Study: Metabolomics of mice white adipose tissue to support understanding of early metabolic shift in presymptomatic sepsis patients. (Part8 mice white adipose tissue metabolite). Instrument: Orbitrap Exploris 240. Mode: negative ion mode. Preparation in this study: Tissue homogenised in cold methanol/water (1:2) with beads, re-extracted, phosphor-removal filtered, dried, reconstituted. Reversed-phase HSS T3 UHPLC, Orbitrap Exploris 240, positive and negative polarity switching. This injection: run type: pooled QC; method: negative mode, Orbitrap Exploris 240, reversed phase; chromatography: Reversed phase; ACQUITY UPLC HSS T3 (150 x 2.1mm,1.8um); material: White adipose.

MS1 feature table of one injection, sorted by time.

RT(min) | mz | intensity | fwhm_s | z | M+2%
4.95 | 238.875 | 1.3e5 | 14 | - | -
4.95 | 129.867 | 1.2e5 | 14 | - | -
4.95 | 144.923 | 1.2e5 | 7 | - | -
4.95 | 187.873 | 1.1e5 | 14 | - | -
4.95 | 167.928 | 1.1e5 | 14 | - | -
4.95 | 223.902 | 1.1e5 | 14 | - | -
4.95 | 173.926 | 1.0e5 | 8 | - | -
4.95 | 293.885 | 1.0e5 | 14 | - | -
4.95 | 197.808 | 9.8e4 | 13 | - | -
4.95 | 189.870 | 9.8e4 | 13 | - | -
4.95 | 133.907 | 9.4e4 | 25 | - | -
4.95 | 148.879 | 8.9e4 | 14 | - | -
4.95 | 119.908 | 8.6e4 | 3 | - | -
4.95 | 123.878 | 8.2e4 | 14 | - | -
4.95 | 195.811 | 7.5e4 | 11 | - | -
4.95 | 201.889 | 7.4e4 | 14 | - | -
4.95 | 251.104 | 7.4e4 | 3 | - | -
4.95 | 303.913 | 7.2e4 | 14 | - | -
4.95 | 228.846 | 7.1e4 | 13 | - | -
4.95 | 283.856 | 6.8e4 | 9 | - | -
4.95 | 213.915 | 6.7e4 | 14 | - | -
4.95 | 252.916 | 6.6e4 | 14 | - | -
4.95 | 85.947 | 6.3e4 | 4 | - | -
4.95 | 165.844 | 6.2e4 | 13 | - | -
4.95 | 143.884 | 5.8e4 | 12 | - | -
4.95 | 242.887 | 5.8e4 | 14 | - | -
4.95 | 265.890 | 5.1e4 | 14 | - | -
4.95 | 285.853 | 5.0e4 | 7 | - | -
4.95 | 199.805 | 4.8e4 | 8 | - | -
4.95 | 230.843 | 4.6e4 | 13 | - | -
4.95 | 122.894 | 4.5e4 | 14 | - | -
4.95 | 192.929 | 4.4e4 | 29 | - | -
4.95 | 169.925 | 4.1e4 | 14 | - | -
4.95 | 279.906 | 4.1e4 | 14 | - | -
4.95 | 157.863 | 4.1e4 | 5 | - | -
4.95 | 234.924 | 4.0e4 | 14 | - | -
4.95 | 101.934 | 3.6e4 | 7 | - | -
4.95 | 185.875 | 3.4e4 | 11 | - | -
4.95 | 115.921 | 3.3e4 | 7 | - | -
4.95 | 171.879 | 3.3e4 | 13 | - | -
